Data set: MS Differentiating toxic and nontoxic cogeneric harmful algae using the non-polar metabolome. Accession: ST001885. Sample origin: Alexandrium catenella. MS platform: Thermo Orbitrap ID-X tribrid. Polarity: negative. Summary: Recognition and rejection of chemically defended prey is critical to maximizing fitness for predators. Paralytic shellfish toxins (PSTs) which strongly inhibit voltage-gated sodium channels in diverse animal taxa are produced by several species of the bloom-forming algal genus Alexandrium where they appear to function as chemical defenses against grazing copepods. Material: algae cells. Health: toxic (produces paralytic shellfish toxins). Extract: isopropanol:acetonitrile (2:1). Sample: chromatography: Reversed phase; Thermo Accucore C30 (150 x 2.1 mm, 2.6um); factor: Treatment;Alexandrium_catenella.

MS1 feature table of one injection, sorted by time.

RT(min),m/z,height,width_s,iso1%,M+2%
6.51,881.507,7.9e4,3,-,-
6.51,941.673,7.8e4,10,-,-
6.51,609.557,7.4e4,7,-,-
6.52,665.536,4.1e5,3,40,-
6.52,1084.729,2.5e5,3,67,25
6.52,955.545,2.0e5,3,85,-
6.52,1039.602,1.9e5,4,96,-
6.52,969.704,1.7e5,7,50,-
6.52,985.699,1.6e5,6,-,-
6.52,1288.053,1.4e5,3,-,-
6.52,1359.933,1.4e5,4,123,-
6.52,775.646,1.4e5,3,52,-
6.52,968.692,1.3e5,7,-,-
6.52,1006.713,8.6e4,3,-,-
6.52,621.518,8.3e4,4,-,-
6.52,1290.058,7.9e4,2,-,-
6.53,791.583,3.3e5,3,68,-
6.53,907.602,2.3e5,3,76,-
6.53,974.682,1.5e5,7,-,-
6.53,715.573,1.4e5,4,65,-
6.53,963.715,1.3e5,3,81,-
6.53,789.615,1.3e5,3,58,-
6.53,1191.749,9.8e4,2,-,-
6.53,937.699,8.9e4,2,-,-
6.53,565.047,8.1e4,29,-,-
6.53,1205.428,7.7e4,3,-,-
6.53,1011.715,7.0e4,8,-,-
6.54,1331.847,4.4e5,4,80,42
6.54,623.573,3.8e5,3,41,-
6.54,675.666,3.2e5,4,40,-
6.54,1099.713,3.1e5,3,79,25
6.54,835.590,2.5e5,3,64,-
6.54,777.531,1.5e5,3,-,-
6.54,893.673,8.2e4,4,-,-
6.54,659.072,8.1e4,6,-,-
6.54,659.051,7.0e4,7,-,-
6.55,1395.348,3.9e5,3,93,94
6.55,299.099,3.7e5,10,-,-
6.55,293.176,3.4e5,8,-,-
6.55,719.532,2.2e5,3,42,-
